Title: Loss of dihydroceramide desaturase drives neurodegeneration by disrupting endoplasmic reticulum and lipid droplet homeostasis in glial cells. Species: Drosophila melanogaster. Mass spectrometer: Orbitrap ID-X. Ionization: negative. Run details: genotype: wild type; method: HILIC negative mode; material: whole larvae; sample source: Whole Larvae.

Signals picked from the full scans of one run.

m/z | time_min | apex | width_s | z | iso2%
90.028 | 2.34 | 4.4e4 | 2 | - | -
130.087 | 2.34 | 4.0e4 | 13 | - | -
257.078 | 2.34 | 2.2e4 | 10 | 1 | -
154.947 | 2.34 | 1.6e4 | 40 | - | -
139.026 | 2.34 | 1.5e4 | 9 | - | -
143.108 | 2.35 | 7.2e4 | 4 | - | -
129.019 | 2.35 | 5.3e4 | 8 | 1 | -
93.001 | 2.35 | 2.6e4 | 6 | - | -
139.938 | 2.35 | 1.4e4 | 45 | - | -
183.016 | 2.35 | 1.2e4 | 11 | - | -
78.919 | 2.36 | 6.5e4 | 4 | - | -
157.052 | 2.36 | 2.2e4 | 12 | - | -
93.035 | 2.37 | 2.7e4 | 12 | - | -
134.047 | 2.38 | 1.9e5 | 3 | - | -
91.022 | 2.38 | 1.2e5 | 45 | - | -
96.977 | 2.38 | 3.8e4 | 39 | - | -
111.937 | 2.39 | 1.2e4 | 48 | - | -
93.009 | 2.40 | 1.8e5 | 3 | - | -
137.940 | 2.40 | 9.9e4 | 6 | - | -
166.054 | 2.40 | 7.7e4 | 20 | - | -
93.001 | 2.40 | 2.4e4 | 21 | 1 | -
255.089 | 2.44 | 2.0e5 | 11 | 1 | -
115.076 | 2.44 | 3.5e4 | 4 | - | -
155.002 | 2.44 | 3.5e4 | 34 | - | -
141.021 | 2.44 | 2.2e4 | 5 | - | -
129.019 | 2.45 | 4.8e4 | 6 | - | -
109.942 | 2.45 | 3.0e4 | 27 | - | -
299.077 | 2.45 | 1.6e4 | 9 | 1 | -
137.940 | 2.46 | 1.0e5 | 2 | 1 | -
95.980 | 2.46 | 5.4e4 | 35 | - | -
74.025 | 2.46 | 2.8e4 | 18 | - | -
136.892 | 2.49 | 8.7e4 | 3 | - | -
112.052 | 2.49 | 6.2e4 | 41 | - | -
411.108 | 2.49 | 3.6e4 | 11 | - | -
115.076 | 2.49 | 3.2e4 | 3 | - | -
157.052 | 2.49 | 2.4e4 | 4 | - | -
309.095 | 2.49 | 1.2e4 | 11 | - | -
266.090 | 2.50 | 1.3e4 | 13 | - | -
98.967 | 2.51 | 2.0e4 | 7 | - | -
91.030 | 2.52 | 4.8e4 | 9 | - | -
155.002 | 2.52 | 4.1e4 | 4 | - | -
146.046 | 2.52 | 3.1e4 | 37 | - | -
107.036 | 2.52 | 1.6e4 | 11 | - | -
71.014 | 2.53 | 3.0e4 | 9 | - | -
91.040 | 2.54 | 1.3e5 | 10 | 1 | -
137.940 | 2.54 | 9.2e4 | 8 | - | -
99.020 | 2.54 | 5.8e4 | 2 | - | -
115.076 | 2.54 | 4.2e4 | 34 | 1 | -
141.021 | 2.54 | 2.0e4 | 3 | - | -
302.066 | 2.55 | 1.7e5 | 9 | 1 | 26
76.970 | 2.55 | 1.1e5 | 37 | - | -
112.986 | 2.55 | 2.8e4 | 4 | - | -
98.967 | 2.55 | 2.7e4 | 3 | - | -
90.010 | 2.56 | 3.0e4 | 5 | - | -
87.009 | 2.57 | 4.2e4 | 6 | - | -
193.072 | 2.57 | 1.6e4 | 10 | - | -
99.020 | 2.58 | 6.4e4 | 4 | - | -
92.928 | 2.59 | 2.8e4 | 9 | - | -
157.052 | 2.59 | 2.4e4 | 5 | - | -
141.021 | 2.59 | 2.2e4 | 2 | - | -
354.119 | 2.59 | 1.9e4 | 9 | - | -
158.119 | 2.59 | 1.6e4 | 14 | - | -
436.062 | 2.59 | 1.2e4 | 9 | 1 | 109
146.046 | 2.60 | 3.6e4 | 9 | - | -
208.935 | 2.60 | 1.9e4 | 17 | - | -
181.037 | 2.60 | 1.5e4 | 44 | - | -
91.022 | 2.61 | 9.5e4 | 2 | - | -
135.895 | 2.61 | 3.5e4 | 15 | - | -
90.010 | 2.61 | 2.6e4 | 3 | - | -
99.020 | 2.62 | 5.9e4 | 5 | - | -
196.065 | 2.62 | 1.4e4 | 2 | - | -
88.040 | 2.63 | 7.0e4 | 5 | 1 | -
129.019 | 2.63 | 5.0e4 | 12 | - | -
80.917 | 2.63 | 3.2e4 | 4 | - | -
110.940 | 2.63 | 2.0e4 | 57 | - | -
330.919 | 2.63 | 1.6e4 | 12 | 1 | 43
194.082 | 2.63 | 6.2e4 | 7 | 1 | -
98.967 | 2.63 | 4.0e4 | 5 | - | -
92.928 | 2.63 | 3.5e4 | 4 | - | -
237.092 | 2.63 | 1.3e4 | 15 | - | -
135.971 | 2.63 | 1.3e4 | 63 | - | -
91.022 | 2.64 | 9.7e4 | 3 | - | -
97.041 | 2.65 | 4.4e4 | 33 | - | -
194.082 | 2.66 | 6.3e4 | 7 | - | -
157.123 | 2.66 | 5.4e4 | 53 | - | -
91.030 | 2.66 | 3.8e4 | 4 | - | -
99.009 | 2.66 | 2.6e4 | 36 | - | -
217.083 | 2.66 | 2.2e4 | 23 | - | -
324.986 | 2.66 | 1.8e4 | 7 | - | -
322.988 | 2.66 | 1.5e4 | 7 | 1 | -
130.041 | 2.66 | 1.4e4 | 3 | - | -
96.970 | 2.68 | 1.0e5 | 2 | - | -
110.025 | 2.68 | 4.2e4 | 3 | - | -
90.010 | 2.68 | 3.1e4 | 4 | - | -
99.020 | 2.68 | 5.9e4 | 2 | - | -
91.022 | 2.70 | 8.8e4 | 11 | - | -
88.040 | 2.70 | 6.8e4 | 2 | - | -
112.986 | 2.70 | 3.2e4 | 2 | - | -
98.025 | 2.70 | 3.1e4 | 50 | - | -
142.999 | 2.70 | 1.5e4 | 20 | - | -
130.041 | 2.70 | 1.4e4 | 5 | - | -
92.928 | 2.71 | 3.6e4 | 3 | - | -
157.052 | 2.71 | 2.9e4 | 4 | - | -
137.892 | 2.71 | 1.6e4 | 34 | - | -
76.970 | 2.71 | 1.0e5 | 5 | - | -
98.967 | 2.72 | 4.5e4 | 3 | - | -
96.970 | 2.73 | 1.4e5 | 6 | - | -
202.084 | 2.73 | 4.8e4 | 5 | - | -
157.052 | 2.73 | 3.1e4 | 4 | - | -
243.054 | 2.73 | 1.3e4 | 7 | - | -
96.977 | 2.74 | 3.3e4 | 5 | - | -
279.031 | 2.74 | 3.0e4 | 3 | - | -
94.013 | 2.74 | 1.7e4 | 4 | - | -
143.108 | 2.75 | 8.2e4 | 22 | - | -
88.040 | 2.75 | 6.2e4 | 4 | - | -
82.030 | 2.75 | 2.8e4 | 13 | - | -
187.098 | 2.75 | 2.1e4 | 18 | - | -
114.936 | 2.75 | 1.7e4 | 56 | - | -
116.025 | 2.75 | 2.8e4 | 46 | - | -
171.103 | 2.75 | 1.2e4 | 57 | - | -
96.978 | 2.76 | 3.3e4 | 5 | - | -
132.020 | 2.76 | 1.5e4 | 117 | - | -
133.041 | 2.76 | 1.4e4 | 93 | - | -
255.233 | 2.77 | 1.9e5 | 75 | 1 | -
76.970 | 2.77 | 1.2e5 | 5 | - | -
495.119 | 2.77 | 3.3e4 | 11 | - | -
124.040 | 2.77 | 1.8e4 | 14 | - | -
383.012 | 2.77 | 1.4e4 | 5 | - | -
333.093 | 2.77 | 1.2e4 | 4 | - | -
110.025 | 2.78 | 1.3e5 | 6 | - | -
286.068 | 2.78 | 6.9e4 | 9 | 1 | -
157.123 | 2.78 | 5.7e4 | 22 | - | -
202.085 | 2.78 | 5.6e4 | 9 | - | -
152.035 | 2.78 | 5.2e4 | 11 | - | -
135.895 | 2.78 | 4.4e4 | 18 | - | -
487.132 | 2.78 | 3.8e4 | 7 | 1 | -
140.035 | 2.78 | 3.6e4 | 12 | - | -
129.092 | 2.78 | 3.2e4 | 69 | - | -
281.249 | 2.78 | 2.9e4 | 51 | - | -
306.058 | 2.78 | 2.6e4 | 12 | - | -
201.071 | 2.78 | 1.6e4 | 5 | - | -
325.184 | 2.78 | 1.6e4 | 6 | - | -
96.009 | 2.78 | 1.6e4 | 132 | - | -
202.072 | 2.78 | 1.0e5 | 4 | - | -
303.083 | 2.78 | 6.7e4 | 9 | - | -
202.070 | 2.78 | 6.7e4 | 4 | - | -
246.057 | 2.78 | 4.6e4 | 39 | - | -
279.048 | 2.78 | 4.0e4 | 9 | - | -
141.021 | 2.78 | 3.3e4 | 12 | - | -
186.114 | 2.78 | 1.7e4 | 24 | - | -
248.054 | 2.78 | 1.6e4 | 7 | - | -
144.057 | 2.78 | 1.3e4 | 9 | - | -
171.139 | 2.78 | 1.2e4 | 58 | - | -
96.970 | 2.79 | 1.4e5 | 2 | - | -
173.488 | 2.80 | 4.3e4 | 4 | - | -
122.025 | 2.80 | 2.9e4 | 12 | - | -
109.942 | 2.80 | 2.7e4 | 17 | - | -
196.065 | 2.80 | 2.1e4 | 13 | - | -
159.103 | 2.80 | 1.3e4 | 43 | - | -
88.040 | 2.81 | 6.4e4 | 9 | - | -
155.002 | 2.81 | 5.2e4 | 27 | - | -
103.040 | 2.81 | 3.4e4 | 31 | - | -
244.060 | 2.81 | 3.1e4 | 8 | - | -
136.892 | 2.81 | 1.2e5 | 30 | - | -
83.025 | 2.81 | 1.1e5 | 30 | - | -
143.108 | 2.81 | 9.0e4 | 9 | - | -
200.057 | 2.81 | 8.8e4 | 12 | - | -
98.967 | 2.81 | 6.1e4 | 6 | - | -
129.019 | 2.81 | 4.6e4 | 17 | - | -
132.900 | 2.81 | 2.0e4 | 32 | - | -
130.931 | 2.81 | 2.0e4 | 86 | - | -
245.078 | 2.81 | 1.7e4 | 4 | - | -
282.033 | 2.81 | 1.6e4 | 9 | - | -
94.030 | 2.81 | 1.5e4 | 14 | - | -
228.205 | 2.81 | 1.4e4 | 9 | - | -
89.025 | 2.81 | 1.3e4 | 9 | - | -
280.036 | 2.82 | 4.6e4 | 7 | - | -
260.104 | 2.82 | 2.9e4 | 16 | - | -
118.051 | 2.82 | 2.8e4 | 49 | - | -
114.936 | 2.82 | 2.1e4 | 5 | - | -
153.031 | 2.82 | 1.7e4 | 11 | - | -
130.041 | 2.82 | 1.6e4 | 4 | - | -
129.056 | 2.82 | 1.2e4 | 6 | - | -
173.118 | 2.82 | 1.2e4 | 11 | - | -
159.031 | 2.83 | 2.0e4 | 35 | - | -
243.070 | 2.83 | 1.8e4 | 11 | - | -
92.025 | 2.84 | 6.2e4 | 4 | - | -
178.051 | 2.85 | 1.8e5 | 46 | - | -
96.978 | 2.85 | 3.5e4 | 4 | - | -
284.268 | 2.85 | 3.4e4 | 30 | - | -
231.007 | 2.85 | 1.2e4 | 18 | - | -
496.122 | 2.85 | 1.2e4 | 4 | - | -
202.072 | 2.86 | 8.6e4 | 2 | - | -
92.928 | 2.86 | 5.6e4 | 7 | - | -
121.041 | 2.86 | 2.5e4 | 145 | - | -
114.936 | 2.86 | 2.2e4 | 2 | - | -
116.934 | 2.86 | 1.5e4 | 45 | - | -
201.071 | 2.86 | 1.4e4 | 3 | 1 | -
157.052 | 2.87 | 2.9e4 | 5 | - | -
98.967 | 2.87 | 7.1e4 | 24 | - | -
